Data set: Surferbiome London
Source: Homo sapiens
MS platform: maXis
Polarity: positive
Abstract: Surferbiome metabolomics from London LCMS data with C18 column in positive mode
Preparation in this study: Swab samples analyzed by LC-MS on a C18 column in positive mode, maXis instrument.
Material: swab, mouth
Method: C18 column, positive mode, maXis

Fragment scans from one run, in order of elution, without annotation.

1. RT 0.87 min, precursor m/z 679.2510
(367.1488 7)
(366.1406 30)
(365.1778 8)
(365.1379 100)
(364.1071 5)
(340.1167 4)
(338.1063 18)
(337.1041 55)

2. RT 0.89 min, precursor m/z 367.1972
(367.1999 48)
(365.1390 100)
(350.1747 20)
(349.1711 19)
(319.0395 18)
(309.1404 17)
(298.0369 17)
(287.0185 17)
(253.1611 23)
(252.1671 18)
(252.1376 47)
(235.0668 18)
(233.0758 47)
(223.0935 16)
(213.1204 32)
(207.1045 40)
(183.1021 25)
(157.0814 25)
(155.0791 31)
(137.0956 23)
(127.0844 62)
(116.0705 18)

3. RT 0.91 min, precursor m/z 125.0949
(125.0932 100)
(111.0441 23)
(108.0895 24)
(108.0420 23)
(107.9676 24)
(107.0860 33)
(102.9845 20)
(97.0587 17)
(97.0039 24)
(89.0602 24)
(88.9308 30)

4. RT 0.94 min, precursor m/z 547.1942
(544.2952 7)
(427.0622 8)
(390.0938 7)
(383.1756 7)
(376.0648 9)
(368.9825 7)
(347.1757 7)
(338.1078 41)
(337.1528 14)
(337.1028 100)
(319.8461 7)
(247.0469 8)
(235.1004 7)
(234.0987 7)
(233.0789 45)
(231.1669 8)
(221.1471 7)
(207.1111 9)
(202.7941 8)
(182.0546 9)
(163.0523 9)
(149.0578 9)

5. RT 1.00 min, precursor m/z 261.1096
(261.1124 100)
(253.1422 27)
(251.1725 27)
(244.1590 24)
(244.1217 25)
(243.1592 23)
(227.1317 31)
(227.0846 27)
(221.0742 25)
(215.0615 26)
(196.9488 27)
(162.0587 24)
(150.0544 24)
(147.1249 22)
(143.1055 30)
(142.0566 36)
(132.1051 25)
(99.0487 28)
(93.0644 26)
(86.0931 26)
(86.0581 27)
(82.8955 33)

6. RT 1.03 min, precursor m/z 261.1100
(261.1092 100)
(244.1156 17)
(243.0329 18)
(239.1593 26)
(227.1632 20)
(225.0753 15)
(219.0386 15)
(218.9621 25)
(208.1480 17)
(206.0883 17)
(202.0842 15)
(188.9883 15)
(180.0139 20)
(163.0802 17)
(156.0672 15)
(149.0530 16)
(145.0827 17)
(143.1024 18)
(134.9973 17)
(133.0183 18)
(129.0749 16)
(86.0950 25)

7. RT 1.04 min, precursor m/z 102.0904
(102.0902 100)
(97.0451 2)
(97.0295 11)
(95.9574 2)
(91.0238 13)
(88.0226 28)
(84.9571 9)
(79.0164 12)

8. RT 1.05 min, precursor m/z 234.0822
(234.0790 100)
(219.1240 37)
(216.0657 33)
(215.0850 34)
(215.0180 37)
(214.9976 39)
(205.0367 43)
(201.1105 35)
(199.0916 32)
(188.1476 33)
(179.0019 54)
(178.0860 34)
(176.1332 35)
(171.0680 49)
(154.0721 41)
(139.0789 39)
(132.0961 34)
(122.0128 46)
(105.0321 43)
(100.0723 45)
(93.0702 43)
(86.0213 37)

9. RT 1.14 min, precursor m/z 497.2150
(448.1936 9)
(436.0726 8)
(389.1795 7)
(383.1042 8)
(365.1409 13)
(354.0914 7)
(353.8297 10)
(341.1847 7)
(340.1081 8)
(338.1090 42)
(338.0107 8)
(337.1390 13)
(337.1049 100)
(301.1472 9)
(231.0611 9)
(213.8796 8)
(194.0555 9)
(193.0930 8)
(186.1088 8)
(157.0546 10)
(155.0804 7)
(127.0839 8)

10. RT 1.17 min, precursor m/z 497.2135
(495.1138 6)
(477.2320 5)
(384.3165 6)
(365.1384 6)
(341.1819 10)
(338.1063 30)
(337.1040 100)
(335.0352 6)
(329.1199 5)
(322.2181 5)
(310.1829 5)
(296.9946 5)
(268.1665 5)
(227.0928 5)
(226.8861 6)
(223.0965 7)
(186.0837 6)
(176.1225 7)
(175.0373 7)
(163.9266 5)
(155.0779 6)
(150.0739 5)

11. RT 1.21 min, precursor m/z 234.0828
(234.0849 100)
(217.0544 46)
(215.0879 60)
(210.9623 49)
(206.0712 51)
(190.1269 49)
(183.0860 52)
(181.0850 52)
(175.1084 45)
(157.0895 56)
(156.0672 60)
(155.0854 53)
(151.0497 50)
(143.1212 64)
(143.1022 46)
(133.0803 50)
(127.1108 49)
(125.0595 49)
(122.0963 69)
(114.8744 51)
(109.0630 45)
(95.0501 59)

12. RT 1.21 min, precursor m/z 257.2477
(257.2484 60)
(248.0853 48)
(246.1105 63)
(240.1577 80)
(239.2024 43)
(239.1479 48)
(239.0917 36)
(238.1850 36)
(235.0822 51)
(199.0860 38)
(196.1268 38)
(185.1008 37)
(171.0289 36)
(163.0714 100)
(144.1003 45)
(117.0965 47)
(115.0747 40)
(114.0905 45)
(111.0776 37)
(109.1004 41)
(109.0630 37)
(85.1019 41)

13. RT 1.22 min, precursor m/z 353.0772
(353.0823 80)
(337.1964 49)
(333.1931 52)
(310.1340 39)
(305.1205 55)
(300.2408 41)
(292.1705 45)
(277.0607 43)
(260.1480 44)
(242.2093 44)
(239.1112 47)
(239.0822 45)
(218.1422 49)
(210.1057 80)
(201.1133 54)
(199.0242 40)
(181.0777 44)
(163.0777 58)
(155.1052 62)
(132.0983 62)
(114.0897 100)
(108.0833 56)

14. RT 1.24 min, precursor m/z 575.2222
(442.9819 15)
(433.1302 17)
(411.1148 13)
(400.0183 15)
(387.1038 14)
(367.1386 14)
(366.1400 19)
(365.1357 100)
(339.1168 22)
(338.1011 15)
(337.1025 90)
(318.2162 14)
(271.0452 18)
(267.1128 15)
(263.1100 15)
(261.1084 52)
(261.0496 15)
(260.1799 20)
(245.0201 17)
(150.0617 13)
(129.1267 14)
(119.0838 14)

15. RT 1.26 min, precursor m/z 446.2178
(444.2127 17)
(437.2104 20)
(413.1405 20)
(343.1648 18)
(337.1023 100)
(326.9667 22)
(298.2599 19)
(290.1521 17)
(265.1087 19)
(238.1120 18)
(236.1163 18)
(234.0712 18)
(233.0784 22)
(228.1633 18)
(227.1226 23)
(207.0223 20)
(192.0832 18)
(163.0725 17)
(152.0455 19)
(132.1007 43)
(114.0894 18)
(106.0387 22)

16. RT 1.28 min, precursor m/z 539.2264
(536.1865 11)
(477.2493 13)
(433.0847 10)
(382.9498 10)
(365.1279 11)
(362.1678 10)
(341.1793 11)
(339.1482 13)
(339.1189 15)
(338.1064 23)
(337.1031 100)
(328.0964 14)
(312.1008 10)
(302.1553 11)
(297.0836 11)
(265.2415 11)
(244.0969 10)
(225.1100 33)
(224.1546 18)
(218.0834 10)
(180.9859 12)
(168.1013 12)

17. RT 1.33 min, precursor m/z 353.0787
(351.2054 39)
(324.1082 50)
(308.1659 38)
(308.0612 42)
(280.1261 38)
(277.1200 38)
(260.0772 39)
(241.1337 40)
(239.1177 48)
(233.0777 48)
(231.9925 40)
(199.0969 49)
(194.1135 41)
(183.1077 44)
(175.1109 41)
(163.0705 100)
(127.0927 37)
(117.0900 46)
(114.0937 82)
(110.1117 37)
(105.0320 46)
(95.0481 44)

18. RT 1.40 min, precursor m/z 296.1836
(239.0945 4)
(238.1119 5)
(184.1005 16)
(183.1350 4)
(183.0986 100)
(183.0589 4)
(181.0847 7)
(180.0857 4)
(178.1241 5)
(145.0633 4)
(140.0697 4)
(114.0897 16)
(103.0530 5)

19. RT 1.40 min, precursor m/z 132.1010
(132.1000 100)
(118.0469 16)
(115.9655 18)
(113.9629 15)
(113.0577 20)
(87.0919 19)
(86.0955 55)

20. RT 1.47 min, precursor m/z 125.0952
(125.0960 100)
(109.0318 12)
(108.0873 18)
(107.0829 20)
(107.0606 7)
(106.9906 13)
(83.0802 14)
(83.0512 22)
(81.0758 22)

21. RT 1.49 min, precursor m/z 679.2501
(366.1388 15)
(365.1361 100)
(338.1100 13)
(337.1041 41)

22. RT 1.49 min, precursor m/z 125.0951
(125.0956 100)
(107.0831 69)
(107.0359 15)
(105.9405 21)
(102.9683 21)
(98.0246 26)
(88.9307 20)

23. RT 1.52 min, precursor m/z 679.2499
(504.7314 4)
(368.3105 5)
(367.1417 5)
(366.1391 23)
(365.8464 4)
(365.1383 100)
(339.1021 5)
(338.1096 17)
(337.1053 65)
(155.0778 5)

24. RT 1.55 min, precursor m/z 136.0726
(136.0722 100)
(118.9388 5)
(118.0685 7)
(109.0650 8)
(107.0462 8)
(97.9891 7)
(93.0720 8)
(75.0543 8)

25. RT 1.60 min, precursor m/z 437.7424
(437.7444 44)
(430.9525 21)
(380.2293 22)
(361.2097 18)
(360.7065 28)
(312.1779 21)
(298.1019 20)
(283.1769 46)
(265.1677 18)
(252.1367 55)
(244.1255 37)
(234.0773 15)
(233.0844 28)
(224.1516 20)
(219.1384 16)
(212.9879 16)
(195.1157 32)
(165.0942 17)
(155.0797 100)
(149.0597 16)
(128.0851 18)
(127.0852 66)

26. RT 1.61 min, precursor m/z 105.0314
(105.0330 100)
(89.5504 49)
(88.3188 46)
(77.4602 75)

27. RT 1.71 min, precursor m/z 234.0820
(234.0830 100)
(224.1308 41)
(217.1391 33)
(216.0975 38)
(215.1314 47)
(212.0462 41)
(205.0136 45)
(200.1333 44)
(191.1064 33)
(189.0455 30)
(181.0848 36)
(173.0756 32)
(170.0890 48)
(158.8357 33)
(155.0728 35)
(153.0939 40)
(134.1141 35)
(127.0457 30)
(122.1005 35)
(109.0692 38)
(95.0558 44)
(92.8573 44)

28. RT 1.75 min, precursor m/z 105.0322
(105.0952 5)
(105.0696 10)
(105.0321 100)

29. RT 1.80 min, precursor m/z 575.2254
(573.2376 14)
(560.1349 12)
(469.1678 11)
(389.0620 14)
(376.0842 13)
(365.1355 100)
(341.0767 12)
(338.1018 20)
(337.1056 46)
(326.0439 11)
(325.0970 12)
(316.1313 12)
(264.0581 12)
(261.1092 32)
(261.0697 13)
(233.0722 12)
(231.1246 11)
(226.1143 11)
(200.1307 14)
(185.0494 15)
(160.9927 12)
(155.0854 16)

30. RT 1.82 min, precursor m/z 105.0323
(105.0338 100)
(95.0462 19)

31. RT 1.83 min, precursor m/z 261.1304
(261.1296 100)
(245.0824 7)
(243.1630 6)
(242.1844 11)
(233.1142 6)
(227.1347 6)
(225.1133 9)
(197.1363 9)
(195.0758 6)
(178.9964 7)
(173.0966 7)
(171.1042 6)
(167.0822 9)
(149.0917 6)
(143.1042 6)
(127.0704 6)
(125.0973 6)
(123.0817 6)
(114.0905 6)
(107.0853 9)
(94.0700 7)
(89.0939 6)

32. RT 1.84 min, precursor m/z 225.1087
(225.1074 100)
(215.0265 14)
(209.1488 25)
(209.1136 27)
(207.1376 25)
(207.1033 13)
(183.0998 23)
(183.0187 15)
(181.1518 17)
(180.0752 13)
(169.1235 14)
(169.0950 13)
(168.0987 17)
(167.0360 16)
(155.1521 15)
(153.0940 16)
(151.1107 24)
(149.0941 15)
(149.0577 14)
(131.9680 18)
(129.0229 14)
(114.0914 29)

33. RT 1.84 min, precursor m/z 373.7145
(373.7132 35)
(337.2254 27)
(284.0223 29)
(283.1803 62)
(274.0808 28)
(255.0941 26)
(252.1428 38)
(240.0793 29)
(233.1203 26)
(216.1415 28)
(213.1592 25)
(211.0950 26)
(195.0536 31)
(176.1252 25)
(169.0873 31)
(167.0745 25)
(156.1094 26)
(155.0805 100)
(149.0599 57)
(132.0982 26)
(128.0982 28)
(94.0623 29)

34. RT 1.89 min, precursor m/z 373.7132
(373.7116 90)
(294.3386 30)
(261.1147 46)
(252.1368 42)
(230.0317 25)
(221.1056 25)
(220.0546 23)
(213.1641 27)
(203.0658 23)
(188.1274 100)
(185.0871 26)
(183.1004 36)
(175.1214 29)
(168.8521 24)
(164.0512 26)
(155.0798 68)
(150.0628 23)
(149.0581 83)
(129.1086 30)
(127.0858 34)
(117.0340 24)
(85.0614 24)

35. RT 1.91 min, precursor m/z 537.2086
(407.1945 4)
(352.2198 4)
(338.1075 16)
(337.1054 100)
(226.1231 8)
(225.1059 23)
(223.0919 9)
(202.1406 4)
(195.0852 4)
(185.1211 5)
(123.0800 4)

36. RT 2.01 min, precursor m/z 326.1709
(326.1706 100)
(317.6565 8)
(290.1455 7)
(280.1656 48)
(275.1384 9)
(262.1574 12)
(254.1522 8)
(247.1001 8)
(235.1596 8)
(209.0859 12)
(171.0992 8)
(161.1012 8)
(157.0771 9)
(157.0472 8)
(156.0773 9)
(153.0867 7)
(130.0886 9)
(122.0875 8)
(118.1011 8)
(114.0938 9)
(110.0714 9)
(95.0559 8)

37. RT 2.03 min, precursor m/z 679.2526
(553.7644 5)
(454.0963 4)
(408.2505 4)
(391.0643 4)
(367.2016 5)
(367.1385 7)
(366.1398 19)
(365.1356 100)
(363.2205 4)
(354.1627 4)
(339.1228 4)
(338.1522 4)
(338.1068 16)
(337.1051 47)
(298.1469 5)
(234.1596 4)
(163.0835 5)
(136.0642 4)

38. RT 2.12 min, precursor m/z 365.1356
(365.1345 100)
(333.1386 8)
(321.1165 9)
(307.0958 6)
(253.1054 10)
(250.1686 6)
(221.1377 8)
(210.0768 7)
(205.0451 6)
(194.0582 6)
(185.0820 7)
(184.0771 8)
(183.0941 7)
(174.0788 6)
(167.0709 12)
(157.0870 7)
(149.0554 6)
(141.1305 6)
(139.1187 6)
(136.0734 7)
(134.1073 6)
(124.0479 7)

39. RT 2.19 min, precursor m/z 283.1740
(281.1989 56)
(266.1455 100)
(265.1356 93)
(264.1796 64)
(252.7725 69)
(241.0167 53)
(239.1779 55)
(237.1012 53)
(229.7969 53)
(227.1199 53)
(216.8056 61)
(179.1615 58)
(171.0732 54)
(164.0438 55)
(151.0448 53)
(133.0839 53)
(129.0523 53)
(127.0750 53)
(121.0989 53)
(114.0668 59)
(99.0389 55)
(89.0584 97)

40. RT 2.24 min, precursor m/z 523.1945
(520.2430 5)
(492.2167 5)
(453.1732 5)
(422.2532 6)
(416.1646 5)
(395.1198 5)
(394.1719 5)
(365.1665 7)
(355.1547 5)
(339.1833 6)
(339.1384 7)
(338.1086 31)
(337.1048 100)
(283.1505 6)
(267.0869 5)
(267.0512 5)
(248.1229 5)
(240.0640 5)
(209.0782 11)
(202.1294 6)
(157.1344 5)
(145.0491 6)

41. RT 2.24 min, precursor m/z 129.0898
(129.0896 100)
(111.0807 25)
(97.9912 28)
(95.0823 28)
(83.0843 77)

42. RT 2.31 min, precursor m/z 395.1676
(395.1734 29)
(393.2054 85)
(386.7092 23)
(379.2155 24)
(376.2886 24)
(354.1664 20)
(350.2073 21)
(345.1305 40)
(327.1576 20)
(284.1532 23)
(237.1164 21)
(233.0749 25)
(227.1288 25)
(211.1644 21)
(211.0922 21)
(209.0784 100)
(167.0701 32)
(152.1069 20)
(139.0484 21)
(124.0833 26)
(120.0791 22)
(107.0463 21)

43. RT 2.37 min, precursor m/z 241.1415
(241.1429 100)
(225.1517 19)
(223.1305 19)
(222.1516 14)
(221.0938 15)
(219.0385 15)
(207.1371 39)
(205.1162 14)
(197.1385 15)
(195.1452 23)
(177.0903 14)
(171.1129 14)
(163.0740 19)
(149.0909 18)
(147.0780 14)
(142.0854 24)
(132.0983 15)
(123.0793 31)
(123.0403 14)
(113.0569 15)
(108.0853 15)
(99.0824 15)

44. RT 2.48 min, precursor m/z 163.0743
(163.0745 100)
(146.0996 12)
(145.0874 14)
(135.0781 4)
(132.9931 12)
(131.0517 18)
(127.1085 13)
(123.0778 12)
(120.0751 18)
(115.9985 14)
(115.0555 17)
(105.0504 16)
(105.0308 30)
(95.0830 17)
(90.8854 10)
(85.0450 15)

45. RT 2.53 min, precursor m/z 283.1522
(283.1529 100)
(267.1491 7)
(266.1875 7)
(265.1431 30)
(249.1469 8)
(249.1133 7)
(240.1595 13)
(237.1377 7)
(229.0531 7)
(223.0890 8)
(211.0257 7)
(205.1305 7)
(201.0907 6)
(172.0609 40)
(167.0232 6)
(165.0866 11)
(151.1082 7)
(145.0635 6)
(144.0620 8)
(136.0795 6)
(114.0908 6)
(93.0721 6)

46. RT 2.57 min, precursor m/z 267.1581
(267.1556 98)
(251.0906 14)
(249.1486 17)
(249.1122 100)
(248.1649 14)
(237.1315 14)
(233.2539 17)
(233.1181 16)
(231.1303 20)
(213.1147 14)
(207.1356 14)
(207.0981 22)
(205.1236 16)
(191.1061 25)
(189.1249 16)
(166.0996 14)
(149.0939 15)
(147.0430 15)
(133.0664 22)
(129.0161 13)
(119.0838 13)
(96.0897 13)

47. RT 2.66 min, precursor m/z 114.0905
(114.0910 100)
(107.1410 4)
(96.0861 10)
(96.0431 3)
(95.0828 27)
(91.9918 3)

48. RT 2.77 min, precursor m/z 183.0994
(183.1007 100)
(177.9315 12)
(171.1224 13)
(165.1346 15)
(165.0899 28)
(164.1073 13)
(160.9699 12)
(159.9685 12)
(144.0674 12)
(141.9620 13)
(141.0880 16)
(137.1305 13)
(137.0932 11)
(127.0345 11)
(123.1175 16)
(123.0465 13)
(122.8617 11)
(110.0367 11)
(109.0733 13)
(105.0666 11)
(97.9557 11)
(93.0705 17)

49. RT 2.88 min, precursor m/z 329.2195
(329.2197 64)
(315.1253 4)
(312.1818 7)
(311.2533 4)
(311.2117 5)
(311.1248 7)
(310.1951 8)
(309.1546 4)
(295.1853 6)
(295.1334 6)
(293.2159 6)
(277.1843 5)
(211.0762 5)
(200.1279 8)
(175.1201 7)
(161.0892 6)
(155.1051 17)
(149.0586 100)
(141.0872 5)
(116.0684 5)
(95.0831 6)

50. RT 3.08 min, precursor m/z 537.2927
(537.2900 100)
(487.2849 14)
(475.1930 13)
(423.1877 19)
(368.2002 14)
(367.1972 48)
(337.1032 28)
(310.1773 15)
(307.1524 16)
(297.1796 40)
(285.1273 18)
(277.1081 17)
(267.1561 24)
(252.1322 25)
(245.0760 11)
(214.1291 14)
(213.1222 98)
(200.1280 20)
(199.1061 18)
(155.0798 47)
(127.0897 18)
(126.0506 13)

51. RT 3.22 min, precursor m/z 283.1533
(283.1501 100)
(267.1649 23)
(261.0410 22)
(251.1663 26)
(247.2469 14)
(247.1265 15)
(234.1656 15)
(231.1461 15)
(214.1375 17)
(209.1185 25)
(195.0997 15)
(184.0610 20)
(177.0894 15)
(167.1037 17)
(159.8320 15)
(159.1467 15)
(152.0358 15)
(139.0390 15)
(109.1032 15)
(109.0630 26)
(108.0750 15)
(95.0482 18)

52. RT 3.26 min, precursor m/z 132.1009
(132.1004 100)
(107.0092 12)
(103.0551 16)
(95.0830 12)
(86.0953 46)

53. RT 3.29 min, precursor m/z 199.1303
(199.1300 100)
(197.0688 7)
(183.1357 7)
(183.1075 10)
(181.1171 5)
(181.0865 7)
(180.1350 7)
(173.0836 5)
(171.1043 5)
(168.1581 6)
(164.1074 5)
(145.0994 7)
(141.0918 6)
(140.0487 6)
(139.0788 6)
(137.0979 5)
(123.0756 6)
(121.1032 5)
(111.0420 5)
(105.0320 7)
(99.0389 6)
(93.0721 6)

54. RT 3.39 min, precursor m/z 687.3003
(566.0692 15)
(495.7912 15)
(475.2250 19)
(383.2459 19)
(380.2360 16)
(367.2132 16)
(347.1605 16)
(339.1779 16)
(339.1120 16)
(315.1577 18)
(298.1559 18)
(297.1469 92)
(282.1898 16)
(279.1394 100)
(237.0903 32)
(225.1517 19)
(211.0946 19)
(203.1047 16)
(184.0703 18)
(181.0578 17)
(149.0597 49)
(97.0607 23)

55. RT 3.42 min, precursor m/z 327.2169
(327.2183 63)
(325.2466 42)
(325.1883 41)
(310.1961 60)
(309.2090 46)
(293.1782 59)
(291.1942 46)
(195.1314 40)
(175.1151 41)
(167.0798 40)
(151.1097 46)
(141.0887 58)
(137.0950 50)
(137.0561 45)
(131.0858 41)
(125.0954 100)
(121.0982 41)
(119.0850 44)
(118.0856 57)
(107.0831 81)
(99.0412 68)
(97.1004 41)

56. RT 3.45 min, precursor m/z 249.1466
(249.1472 100)
(241.1834 9)
(231.1811 12)
(230.0743 12)
(229.1044 9)
(228.0796 13)
(217.1160 14)
(213.1695 9)
(213.1479 11)
(203.0746 10)
(186.1571 10)
(177.1239 14)
(159.0552 9)
(155.1424 13)
(147.1178 11)
(141.0739 9)
(133.1124 11)
(115.9743 9)
(105.0708 9)
(101.0231 11)
(100.9891 9)
(95.0599 12)

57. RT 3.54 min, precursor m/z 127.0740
(127.0753 100)
(109.0609 20)
(99.0784 20)
(84.9570 17)
(84.0506 37)
(83.0474 35)

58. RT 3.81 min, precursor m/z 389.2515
(389.2522 100)
(387.7185 8)
(387.2329 13)
(373.1932 14)
(371.2147 8)
(357.1430 8)
(355.2185 8)
(355.1773 8)
(354.2373 8)
(351.2130 11)
(336.2273 9)
(317.2044 10)
(291.1963 7)
(245.1367 14)
(233.0771 20)
(227.1242 9)
(195.1009 8)
(165.0923 11)
(158.0952 7)
(143.1022 7)
(135.1168 8)
(120.0904 7)

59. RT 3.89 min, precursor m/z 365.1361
(365.1367 100)
(363.2217 21)
(363.1786 9)
(350.1999 7)
(349.2430 10)
(347.1812 9)
(346.2651 9)
(344.1009 6)
(331.2257 10)
(331.1858 8)
(293.2118 8)
(267.1551 8)
(254.1014 7)
(217.0695 7)
(211.1239 7)
(194.1191 10)
(188.1748 7)
(184.0754 11)
(181.1207 8)
(168.1322 7)
(134.1095 7)
(123.0800 9)

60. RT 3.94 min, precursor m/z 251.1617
(251.1609 100)
(242.1811 16)
(242.0945 11)
(241.1706 11)
(235.1879 11)
(235.1322 11)
(232.1681 12)
(231.1183 11)
(231.0850 14)
(229.0498 10)
(222.0879 13)
(219.0942 11)
(193.1230 12)
(167.1052 19)
(115.0788 10)
(113.0239 10)
(111.0754 14)
(109.0629 13)
(108.0852 9)
(106.0878 13)
(97.0273 11)
(95.0849 12)

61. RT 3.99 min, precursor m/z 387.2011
(387.1967 91)
(385.2610 33)
(385.2190 38)
(371.1703 57)
(369.1435 30)
(368.2416 26)
(367.3229 26)
(353.2274 27)
(352.2173 33)
(351.2170 100)
(349.2487 30)
(336.1819 28)
(333.2057 32)
(315.2007 31)
(293.2107 31)
(275.1628 34)
(242.2120 25)
(220.1399 25)
(211.1507 27)
(199.0956 38)
(182.1133 26)
(140.1039 36)

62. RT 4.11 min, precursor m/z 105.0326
(105.0326 100)
(91.8716 7)
(78.0369 7)

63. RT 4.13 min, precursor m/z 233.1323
(233.1336 100)
(218.1115 15)
(215.0821 13)
(211.1703 16)
(209.0697 15)
(205.1001 18)
(202.0843 12)
(188.1449 15)
(174.0999 14)
(163.1209 14)
(156.0847 16)
(155.0833 18)
(151.1206 13)
(149.0943 12)
(148.1129 14)
(145.0923 15)
(142.0768 13)
(117.0687 22)
(116.0792 16)
(105.0708 28)
(99.0369 13)
(91.0602 15)
